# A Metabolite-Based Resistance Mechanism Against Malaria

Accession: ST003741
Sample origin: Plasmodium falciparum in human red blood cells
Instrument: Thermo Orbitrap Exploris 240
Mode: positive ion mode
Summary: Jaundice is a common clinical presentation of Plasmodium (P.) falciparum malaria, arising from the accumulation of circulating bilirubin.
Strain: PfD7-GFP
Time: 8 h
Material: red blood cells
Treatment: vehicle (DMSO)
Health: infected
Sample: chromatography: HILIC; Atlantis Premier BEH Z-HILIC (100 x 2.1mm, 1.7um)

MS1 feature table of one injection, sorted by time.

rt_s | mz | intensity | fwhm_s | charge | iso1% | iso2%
279 | 166.0815 | 1.3e5 | 7 | - | - | -
279 | 382.1790 | 7.6e4 | 20 | - | - | -
280 | 186.2214 | 1.4e5 | 115 | - | - | -
280 | 188.1279 | 1.2e5 | 103 | 1 | 16 | -
281 | 246.0904 | 4.4e5 | 18 | 1 | 11 | 7
282 | 60.0443 | 5.3e5 | 7 | - | - | -
283 | 68.4644 | 8.1e4 | 55 | - | - | -
283 | 419.2132 | 7.4e4 | 14 | - | - | -
285 | 126.1009 | 5.3e5 | 7 | - | - | -
286 | 166.0933 | 7.9e4 | 20 | - | - | -
287 | 171.1028 | 2.3e5 | 9 | - | - | -
287 | 132.0973 | 7.5e4 | 11 | - | - | -
288 | 495.3423 | 1.3e5 | 21 | - | - | -
288 | 212.1061 | 1.0e5 | 21 | - | - | -
289 | 114.0660 | 2.3e5 | 110 | - | - | -
289 | 196.0939 | 1.8e5 | 15 | - | - | -
289 | 103.0541 | 1.1e5 | 17 | - | - | -
289 | 133.0987 | 8.3e4 | 6 | - | - | -
290 | 195.1224 | 3.7e5 | 10 | - | - | -
290 | 166.0897 | 3.2e5 | 14 | - | - | -
290 | 787.2745 | 1.4e5 | 19 | - | - | -
290 | 210.0498 | 1.2e5 | 16 | - | - | -
290 | 779.2590 | 7.0e4 | 15 | 1 | 46 | -
291 | 192.1228 | 3.1e5 | 67 | 1 | 15 | -
291 | 132.0985 | 2.0e5 | 8 | - | - | -
291 | 302.1165 | 1.7e5 | 19 | 1 | 18 | -
291 | 336.1697 | 8.6e4 | 17 | - | - | -
292 | 132.0976 | 1.9e5 | 9 | - | - | -
293 | 76.0392 | 3.1e5 | 19 | - | - | -
293 | 171.1028 | 3.0e5 | 10 | - | - | -
293 | 167.0832 | 1.7e5 | 16 | 1 | 16 | -
293 | 387.0844 | 1.0e5 | 19 | - | - | -
294 | 60.0443 | 5.0e5 | 20 | - | - | -
294 | 149.0595 | 3.1e5 | 17 | 1 | 14 | -
294 | 131.0490 | 1.8e5 | 17 | 1 | 13 | -
294 | 282.1808 | 1.4e5 | 17 | - | - | -
294 | 783.2608 | 1.3e5 | 18 | - | - | -
295 | 350.1852 | 8.6e4 | 14 | - | - | -
296 | 170.1173 | 2.1e5 | 88 | - | - | -
296 | 106.0861 | 1.4e5 | 14 | - | - | -
297 | 137.0707 | 1.1e5 | 17 | - | - | -
297 | 132.1079 | 9.9e4 | 8 | - | - | -
298 | 92.1100 | 2.6e5 | 10 | - | - | -
298 | 64.0157 | 1.3e5 | 43 | - | - | -
299 | 60.0442 | 4.4e5 | 8 | - | - | -
299 | 619.1627 | 1.5e5 | 40 | 1 | 47 | -
299 | 353.1001 | 6.9e4 | 6 | - | - | -
301 | 172.1330 | 3.3e5 | 73 | - | - | -
301 | 195.1224 | 3.1e5 | 14 | - | - | -
301 | 204.1145 | 1.7e5 | 10 | - | - | -
301 | 201.1314 | 8.7e4 | 29 | - | - | -
302 | 204.1160 | 4.2e5 | 11 | - | - | -
302 | 205.1198 | 2.0e5 | 13 | - | - | -
302 | 243.1700 | 1.4e5 | 17 | - | - | -
302 | 204.1120 | 1.1e5 | 7 | - | - | -
302 | 212.1061 | 9.9e4 | 18 | - | - | -
303 | 74.0963 | 5.9e5 | 4 | - | - | -
303 | 132.1058 | 3.5e5 | 8 | - | - | -
303 | 132.1067 | 2.6e5 | 13 | - | - | -
303 | 206.1295 | 2.4e5 | 21 | 1 | 23 | -
303 | 240.1227 | 1.7e5 | 18 | - | - | -
303 | 85.0283 | 1.2e5 | 15 | - | - | -
303 | 132.1220 | 7.7e4 | 11 | - | - | -
303 | 132.0827 | 7.2e4 | 6 | - | - | -
304 | 461.3578 | 2.4e5 | 23 | - | - | -
304 | 134.1082 | 1.2e5 | 19 | - | - | -
304 | 288.2529 | 6.8e4 | 51 | - | - | -
305 | 92.1100 | 4.9e5 | 14 | - | - | -
305 | 204.1282 | 4.6e5 | 26 | - | - | -
305 | 158.1173 | 3.4e5 | 19 | - | - | -
305 | 132.1076 | 1.5e5 | 10 | - | - | -
305 | 68.4644 | 7.0e4 | 19 | - | - | -
306 | 123.0551 | 1.9e5 | 84 | - | - | -
306 | 794.5467 | 7.9e4 | 18 | 1 | 52 | -
307 | 769.2519 | 8.1e4 | 15 | 1 | 47 | -
307 | 462.3612 | 6.7e4 | 21 | - | - | -
308 | 138.1155 | 1.8e5 | 18 | - | - | -
308 | 173.1281 | 1.0e5 | 21 | - | - | -
308 | 275.0532 | 9.7e4 | 14 | - | - | -
308 | 447.2019 | 8.6e4 | 9 | - | - | -
308 | 447.2556 | 7.9e4 | 14 | - | - | -
308 | 145.0493 | 7.6e4 | 21 | - | - | -
308 | 341.0977 | 7.3e4 | 11 | - | - | -
308 | 578.2961 | 6.9e4 | 9 | - | - | -
309 | 132.1049 | 5.1e5 | 11 | - | - | -
309 | 307.0436 | 1.2e5 | 13 | - | - | -
309 | 319.1157 | 1.1e5 | 14 | - | - | -
309 | 745.2748 | 8.0e4 | 19 | - | - | -
310 | 132.1228 | 8.6e4 | 8 | - | - | -
311 | 76.0392 | 3.1e5 | 11 | - | - | -
311 | 205.1199 | 1.7e5 | 9 | - | - | -
311 | 360.1985 | 1.4e5 | 13 | 1 | 20 | -
311 | 132.0944 | 1.4e5 | 12 | - | - | -
311 | 132.1100 | 1.1e5 | 5 | - | - | -
311 | 234.0267 | 1.1e5 | 15 | - | - | -
311 | 204.1090 | 8.6e4 | 12 | - | - | -
311 | 269.0877 | 7.8e4 | 10 | - | - | -
311 | 204.1376 | 6.9e4 | 8 | - | - | -
311 | 204.1352 | 7.2e4 | 9 | - | - | -
315 | 144.1017 | 3.6e5 | 4 | - | - | -
315 | 122.0710 | 9.8e4 | 4 | - | - | -
316 | 83.0602 | 2.2e5 | 6 | 1 | 7 | -
317 | 171.1490 | 2.8e5 | 104 | - | - | -
317 | 202.1436 | 1.2e5 | 12 | - | - | -
319 | 166.0860 | 5.7e5 | 27 | - | - | -
319 | 195.1225 | 4.2e5 | 6 | - | - | -
319 | 374.3008 | 1.0e5 | 14 | 1 | 23 | -
319 | 159.1490 | 8.6e4 | 13 | - | - | -
320 | 111.0915 | 2.7e5 | 50 | - | - | -
320 | 194.1173 | 1.6e5 | 14 | - | - | -
322 | 83.0602 | 2.1e5 | 6 | - | - | -
322 | 293.1356 | 1.8e5 | 20 | - | - | -
322 | 139.1225 | 8.1e4 | 21 | - | - | -
323 | 330.0881 | 8.6e4 | 18 | - | - | -
323 | 243.2792 | 7.2e4 | 39 | - | - | -
323 | 260.1060 | 1.0e5 | 19 | - | - | -
323 | 294.1281 | 8.2e4 | 13 | - | - | -
324 | 79.0211 | 2.9e5 | 12 | - | - | -
324 | 700.1369 | 8.8e4 | 32 | - | - | -
325 | 173.1363 | 1.0e5 | 20 | - | - | -
326 | 195.1225 | 3.6e5 | 16 | - | - | -
326 | 144.0978 | 3.4e5 | 6 | - | - | -
326 | 132.0986 | 2.4e5 | 8 | - | - | -
326 | 194.1173 | 1.5e5 | 7 | - | - | -
328 | 133.0987 | 1.3e5 | 5 | - | - | -
329 | 188.1391 | 3.6e5 | 7 | - | - | -
329 | 76.0392 | 3.0e5 | 10 | - | - | -
329 | 144.0941 | 1.0e5 | 11 | - | - | -
329 | 139.1224 | 9.3e4 | 11 | - | - | -
330 | 90.0548 | 2.0e5 | 159 | - | - | -
330 | 217.1544 | 1.2e5 | 17 | - | - | -
330 | 265.1038 | 6.8e4 | 9 | - | - | -
331 | 748.2735 | 2.8e5 | 19 | 1 | 27 | -
331 | 60.0443 | 2.6e5 | 13 | - | - | -
334 | 132.1079 | 8.3e4 | 11 | - | - | -
334 | 234.0268 | 8.2e4 | 16 | - | - | -
334 | 265.1021 | 8.0e4 | 18 | - | - | -
334 | 175.0863 | 7.8e4 | 15 | - | - | -
335 | 747.2702 | 5.6e5 | 20 | - | - | -
335 | 87.0996 | 4.4e5 | 4 | - | - | -
335 | 79.0210 | 2.4e5 | 12 | - | - | -
335 | 138.1156 | 2.2e5 | 13 | - | - | -
335 | 116.0817 | 1.2e5 | 11 | - | - | -
335 | 319.1157 | 1.0e5 | 10 | - | - | -
335 | 259.1762 | 6.9e4 | 7 | - | - | -
336 | 133.0987 | 1.8e5 | 12 | - | - | -
336 | 188.1391 | 5.1e5 | 9 | - | - | -
336 | 144.0477 | 9.9e4 | 19 | - | - | -
336 | 190.1434 | 9.4e4 | 4 | - | - | -
336 | 794.5469 | 7.2e4 | 17 | - | - | -
337 | 176.1278 | 5.3e5 | 7 | - | - | -
337 | 447.2555 | 4.5e5 | 10 | 1 | 15 | -
337 | 69.0698 | 1.9e5 | 18 | - | - | -
337 | 132.1060 | 1.8e5 | 10 | - | - | -
337 | 266.1188 | 1.0e5 | 25 | 1 | 30 | -
338 | 122.0710 | 3.6e5 | 25 | 1 | 10 | -
338 | 409.2094 | 1.0e5 | 12 | - | - | -
339 | 194.1172 | 1.7e5 | 10 | - | - | -
339 | 267.1270 | 1.1e5 | 27 | - | - | -
339 | 279.1336 | 9.1e4 | 10 | - | - | -
340 | 145.0987 | 2.9e5 | 19 | - | - | -
340 | 759.2699 | 1.2e5 | 20 | 1 | 49 | -
340 | 266.1086 | 1.2e5 | 25 | - | - | -
340 | 84.0805 | 7.9e4 | 9 | - | - | -
341 | 408.2058 | 5.5e5 | 11 | - | - | -
341 | 144.1065 | 2.9e5 | 9 | - | - | -
341 | 166.0836 | 2.8e5 | 13 | 1 | 11 | -
341 | 144.0782 | 1.0e5 | 12 | - | - | -
341 | 144.1245 | 9.3e4 | 9 | - | - | -
342 | 144.1055 | 5.5e5 | 7 | - | - | -
342 | 309.1183 | 1.7e5 | 28 | - | - | -
344 | 329.2066 | 1.2e5 | 8 | 1 | 20 | -
344 | 374.3007 | 7.0e4 | 9 | - | - | -
346 | 360.1985 | 4.8e5 | 18 | 1 | 18 | -
346 | 194.1172 | 3.2e5 | 6 | - | - | -
346 | 83.0602 | 2.1e5 | 46 | - | - | -
346 | 233.0783 | 7.9e4 | 67 | - | - | -
347 | 276.1008 | 5.0e5 | 22 | 1 | 27 | -
347 | 162.1234 | 2.3e5 | 4 | - | - | -
347 | 178.0860 | 9.2e4 | 10 | - | - | -
348 | 195.1225 | 3.7e5 | 27 | - | - | -
349 | 156.0418 | 4.6e5 | 3 | - | - | -
351 | 162.1234 | 3.4e5 | 5 | - | - | -
351 | 274.1216 | 9.6e4 | 25 | - | - | -
352 | 261.1805 | 2.3e5 | 12 | 1 | 20 | -
352 | 382.1901 | 9.9e4 | 9 | 1 | 25 | -
352 | 355.1138 | 9.8e4 | 19 | - | - | -
353 | 520.2504 | 4.5e5 | 11 | 1 | 24 | 6
353 | 636.3339 | 1.0e5 | 10 | 1 | 29 | -
353 | 374.2140 | 8.2e4 | 15 | - | - | -
353 | 144.9819 | 7.8e4 | 23 | - | - | -
354 | 159.0914 | 9.6e4 | 12 | - | - | -
355 | 140.0679 | 2.3e5 | 8 | - | - | -
355 | 79.0211 | 1.8e5 | 104 | - | - | -
356 | 162.1234 | 3.8e5 | 5 | - | - | -
356 | 188.1277 | 3.0e5 | 4 | - | - | -
356 | 433.2398 | 3.0e5 | 14 | 1 | 23 | -
356 | 455.2218 | 2.6e5 | 16 | - | - | -
356 | 471.1957 | 2.3e5 | 16 | 1 | 23 | -
356 | 164.1278 | 1.7e5 | 14 | - | - | -
356 | 733.2541 | 9.7e4 | 12 | - | - | -
358 | 184.9853 | 2.4e5 | 132 | - | - | -
359 | 653.2966 | 2.9e5 | 17 | 1 | 26 | 9
360 | 194.1172 | 3.7e5 | 20 | - | - | -
360 | 346.2331 | 2.8e5 | 15 | - | - | -
360 | 317.1581 | 1.4e5 | 16 | - | - | -
361 | 146.0922 | 4.4e5 | 14 | - | - | -
361 | 302.1495 | 9.6e4 | 8 | - | - | -
362 | 184.1329 | 5.6e5 | 9 | 1 | 12 | -
362 | 156.0719 | 4.0e5 | 4 | - | - | -
362 | 669.2705 | 2.0e5 | 17 | - | - | -
362 | 257.1469 | 1.8e5 | 13 | - | - | -
362 | 508.0022 | 9.8e4 | 39 | - | - | -
362 | 465.2118 | 9.6e4 | 6 | - | - | -
363 | 273.1208 | 1.2e5 | 15 | - | - | -
363 | 229.1468 | 7.0e4 | 12 | - | - | -
364 | 358.2332 | 2.5e5 | 11 | 1 | 15 | -
364 | 215.1387 | 2.4e5 | 6 | 1 | 14 | -
365 | 118.0903 | 2.2e5 | 11 | - | - | -
365 | 118.0911 | 1.8e5 | 8 | - | - | -
365 | 118.1044 | 1.3e5 | 5 | - | - | -
366 | 184.0900 | 1.4e5 | 14 | - | - | -
369 | 177.1343 | 4.4e5 | 7 | 1 | 9 | -
371 | 383.1378 | 4.1e5 | 11 | 1 | 20 | 5
372 | 133.0315 | 2.8e5 | 7 | - | - | -
372 | 162.0758 | 1.2e5 | 12 | - | - | -
372 | 177.1312 | 2.3e5 | 6 | - | - | -
374 | 133.0316 | 3.0e5 | 6 | - | - | -
374 | 614.2709 | 1.8e5 | 12 | 1 | 34 | -
374 | 60.0555 | 1.8e5 | 10 | - | - | -
374 | 104.0526 | 1.6e5 | 13 | - | - | -
374 | 170.1173 | 1.3e5 | 13 | 1 | 14 | -
374 | 138.0484 | 1.1e5 | 12 | - | - | -
374 | 158.0677 | 7.9e4 | 11 | - | - | -
374 | 190.1434 | 7.5e4 | 10 | - | - | -
375 | 195.1225 | 3.6e5 | 64 | - | - | -
375 | 146.1650 | 2.1e5 | 15 | 1 | 7 | -
375 | 203.2227 | 2.0e5 | 13 | - | - | -
375 | 72.0806 | 1.6e5 | 39 | - | - | -
375 | 278.1165 | 8.3e4 | 11 | - | - | -
375 | 155.0685 | 7.7e4 | 10 | - | - | -
376 | 150.1122 | 3.2e5 | 12 | 1 | 8 | -
376 | 374.3009 | 1.3e5 | 39 | - | - | -
376 | 258.1267 | 8.6e4 | 9 | - | - | -
377 | 130.1588 | 3.5e5 | 41 | - | - | -
378 | 194.1172 | 4.2e5 | 15 | - | - | -
378 | 86.0962 | 1.6e5 | 13 | - | - | -
378 | 241.1461 | 9.0e4 | 26 | - | - | -
378 | 145.1334 | 7.2e4 | 18 | - | - | -
379 | 146.1129 | 1.7e5 | 8 | - | - | -
379 | 174.1122 | 8.3e4 | 12 | - | - | -
379 | 151.0963 | 7.3e4 | 114 | - | - | -
382 | 186.9807 | 1.2e5 | 113 | - | - | -
383 | 494.8111 | 3.7e5 | 5 | - | - | -
383 | 393.3385 | 1.1e5 | 6 | - | - | -
384 | 76.0392 | 1.4e5 | 50 | - | - | -
384 | 115.1228 | 1.2e5 | 20 | - | - | -
384 | 166.0860 | 1.2e5 | 37 | - | - | -
384 | 87.0439 | 8.0e4 | 10 | - | - | -
386 | 251.0693 | 3.5e5 | 12 | 1 | 8 | -
386 | 184.9853 | 2.5e5 | 6 | - | - | -
386 | 170.0922 | 8.6e4 | 15 | - | - | -
388 | 144.1017 | 4.1e5 | 14 | - | - | -
388 | 223.0307 | 1.4e5 | 11 | 1 | 12 | -
388 | 203.1388 | 9.4e4 | 12 | - | - | -
390 | 113.1071 | 3.1e5 | 9 | 1 | 7 | -
391 | 100.1119 | 1.4e5 | 60 | 1 | 8 | -
392 | 240.1802 | 1.1e5 | 34 | - | - | -
393 | 186.1122 | 3.3e5 | 10 | 1 | 11 | -
394 | 130.1589 | 3.6e5 | 19 | - | - | -
394 | 115.0864 | 6.8e4 | 40 | - | - | -
395 | 194.1173 | 5.0e5 | 14 | - | - | -
395 | 184.9853 | 2.4e5 | 7 | - | - | -
395 | 177.1312 | 1.4e5 | 4 | - | - | -
396 | 75.0996 | 1.8e5 | 30 | - | - | -
396 | 494.8110 | 3.2e5 | 11 | 1 | 13 | -
397 | 388.3166 | 7.8e4 | 32 | - | - | -
398 | 88.0755 | 2.6e5 | 44 | - | - | -
398 | 114.0660 | 2.1e5 | 65 | - | - | -
398 | 511.8374 | 8.8e4 | 11 | - | - | -
399 | 375.3212 | 1.0e5 | 24 | 1 | 34 | -
400 | 184.9853 | 2.7e5 | 6 | - | - | -
400 | 160.0965 | 2.0e5 | 3 | - | - | -
400 | 242.1516 | 1.5e5 | 43 | - | - | -
400 | 212.1061 | 9.4e4 | 13 | - | - | -
400 | 202.1435 | 7.2e4 | 7 | - | - | -
401 | 393.3386 | 1.0e5 | 19 | - | - | -
402 | 168.0687 | 1.9e5 | 43 | - | - | -
403 | 116.0705 | 1.2e5 | 51 | - | - | -
403 | 346.1968 | 1.1e5 | 6 | - | - | -
403 | 243.1612 | 9.5e4 | 39 | - | - | -
404 | 278.1165 | 2.7e5 | 9 | 1 | 10 | -
404 | 189.9874 | 1.5e5 | 6 | - | - | -
404 | 174.0135 | 9.0e4 | 6 | - | - | -
405 | 118.0830 | 1.1e5 | 5 | - | - | -
406 | 241.1479 | 9.7e4 | 5 | - | - | -
407 | 148.0966 | 1.2e5 | 14 | - | - | -
408 | 202.0530 | 3.7e5 | 11 | 1 | 10 | -
409 | 161.1000 | 4.4e5 | 5 | - | - | -
409 | 64.0157 | 1.5e5 | 19 | - | - | -
409 | 86.0962 | 1.4e5 | 64 | - | - | -
409 | 417.1552 | 1.3e5 | 8 | - | - | -
409 | 334.0818 | 1.2e5 | 8 | - | - | -
409 | 546.2342 | 9.8e4 | 7 | - | - | -
409 | 405.1551 | 9.8e4 | 7 | - | - | -
409 | 263.0085 | 9.5e4 | 6 | - | - | -
410 | 588.2115 | 8.9e4 | 14 | 1 | 31 | -
410 | 310.0619 | 8.2e4 | 16 | - | - | -
411 | 185.9831 | 3.8e5 | 88 | 1 | 8 | -
411 | 101.0595 | 2.7e5 | 6 | - | - | -
411 | 218.1497 | 2.1e5 | 15 | 1 | 12 | -
411 | 100.0755 | 1.8e5 | 6 | - | - | -
411 | 745.2546 | 9.7e4 | 13 | 1 | 50 | -
411 | 733.2546 | 9.7e4 | 12 | 1 | 49 | -
411 | 433.1609 | 8.0e4 | 8 | - | - | -
411 | 281.1468 | 7.2e4 | 7 | - | - | -
411 | 144.9566 | 7.0e4 | 20 | - | - | -
412 | 76.0941 | 4.0e5 | 11 | - | - | -
412 | 174.1122 | 3.7e5 | 4 | - | - | -
412 | 190.0238 | 1.4e5 | 10 | - | - | -
412 | 230.1132 | 1.1e5 | 12 | - | - | -
412 | 467.1429 | 9.5e4 | 7 | - | - | -
412 | 403.1971 | 8.2e4 | 6 | 1 | 27 | -
412 | 220.0111 | 8.0e4 | 12 | - | - | -
413 | 174.0499 | 4.5e5 | 7 | - | - | -
413 | 410.2257 | 3.8e5 | 7 | 1 | 20 | -
413 | 276.1550 | 1.5e5 | 18 | 1 | 16 | -
413 | 152.0680 | 1.5e5 | 7 | - | - | -
413 | 339.1053 | 1.0e5 | 7 | - | - | -
413 | 455.1430 | 9.9e4 | 8 | - | - | -
413 | 119.0831 | 9.2e4 | 10 | - | - | -
413 | 131.0831 | 9.2e4 | 11 | - | - | -
413 | 122.0995 | 7.5e4 | 11 | - | - | -
413 | 558.2339 | 7.1e4 | 7 | - | - | -
414 | 118.0893 | 1.5e5 | 6 | - | - | -
415 | 130.0884 | 5.0e5 | 6 | - | - | -
415 | 88.0755 | 3.7e5 | 25 | - | - | -
415 | 130.0900 | 1.5e5 | 5 | - | - | -
415 | 219.1449 | 1.3e5 | 13 | - | - | -
415 | 341.1677 | 9.6e4 | 6 | - | - | -
416 | 119.0894 | 6.0e5 | 4 | - | - | -
416 | 204.1338 | 2.1e5 | 10 | - | - | -
416 | 130.0895 | 1.0e5 | 12 | - | - | -
416 | 200.1214 | 8.1e4 | 16 | - | - | -
417 | 162.1122 | 4.3e5 | 9 | - | - | -
417 | 221.0918 | 1.3e5 | 11 | - | - | -
418 | 176.1279 | 3.8e5 | 9 | - | - | -
418 | 130.1588 | 2.8e5 | 12 | - | - | -
418 | 225.1207 | 2.1e5 | 6 | - | - | -
418 | 241.0946 | 1.2e5 | 6 | - | - | -
418 | 241.1624 | 9.8e4 | 38 | - | - | -
418 | 245.1144 | 8.6e4 | 10 | - | - | -
418 | 362.2282 | 7.4e4 | 6 | - | - | -
419 | 194.1384 | 4.0e5 | 11 | - | - | -
419 | 185.1282 | 1.3e5 | 6 | - | - | -
419 | 100.0756 | 1.2e5 | 4 | - | - | -
420 | 494.8109 | 3.4e5 | 6 | - | - | -
420 | 171.1490 | 2.1e5 | 16 | - | - | -
420 | 90.0548 | 1.7e5 | 48 | - | - | -
421 | 241.1471 | 1.0e5 | 21 | - | - | -
421 | 74.0954 | 9.2e4 | 7 | - | - | -
422 | 175.1439 | 4.0e5 | 10 | 1 | 8 | -
422 | 166.0860 | 1.0e5 | 10 | - | - | -
422 | 106.0861 | 8.2e4 | 11 | - | - | -
423 | 200.1279 | 2.1e5 | 15 | - | - | -
424 | 146.0810 | 1.1e5 | 12 | - | - | -
424 | 237.0868 | 8.8e4 | 9 | - | - | -
425 | 170.9696 | 2.9e5 | 7 | - | - | -
425 | 114.0660 | 2.4e5 | 36 | - | - | -
425 | 160.0343 | 2.4e5 | 7 | - | - | -
425 | 585.3178 | 1.8e5 | 17 | 1 | 29 | -
425 | 731.2389 | 1.8e5 | 9 | 1 | 40 | -
425 | 176.0082 | 1.1e5 | 9 | - | - | -
425 | 294.1544 | 1.0e5 | 19 | - | - | -
425 | 241.1462 | 1.0e5 | 17 | - | - | -
425 | 287.0532 | 8.3e4 | 8 | - | - | -
425 | 425.0961 | 8.1e4 | 6 | - | - | -
426 | 158.0922 | 2.7e5 | 7 | 1 | 9 | -
426 | 120.0838 | 2.5e5 | 9 | - | - | -
426 | 283.1319 | 1.1e5 | 9 | - | - | -
426 | 403.1141 | 8.8e4 | 6 | - | - | -
426 | 138.0523 | 8.2e4 | 7 | - | - | -
426 | 213.1232 | 7.8e4 | 12 | - | - | -
426 | 261.1304 | 7.0e4 | 29 | - | - | -
427 | 117.0674 | 2.3e5 | 9 | - | - | -
427 | 71.0684 | 1.8e5 | 8 | - | - | -
427 | 260.9928 | 1.6e5 | 4 | - | - | -
427 | 601.3181 | 1.1e5 | 6 | 1 | 36 | -
427 | 330.0505 | 1.0e5 | 4 | - | - | -
427 | 514.1713 | 8.4e4 | 6 | - | - | -
427 | 399.1083 | 8.0e4 | 6 | - | - | -
427 | 352.0324 | 7.0e4 | 4 | - | - | -
428 | 64.0157 | 2.5e5 | 36 | - | - | -
428 | 186.9435 | 1.6e5 | 7 | - | - | -
428 | 102.1275 | 1.3e5 | 13 | - | - | -
428 | 278.1165 | 1.0e5 | 10 | - | - | -
429 | 116.0734 | 3.1e5 | 4 | - | - | -
429 | 121.0893 | 9.4e4 | 5 | - | - | -
431 | 163.1156 | 2.0e5 | 4 | - | - | -
431 | 189.1231 | 1.8e5 | 6 | - | - | -
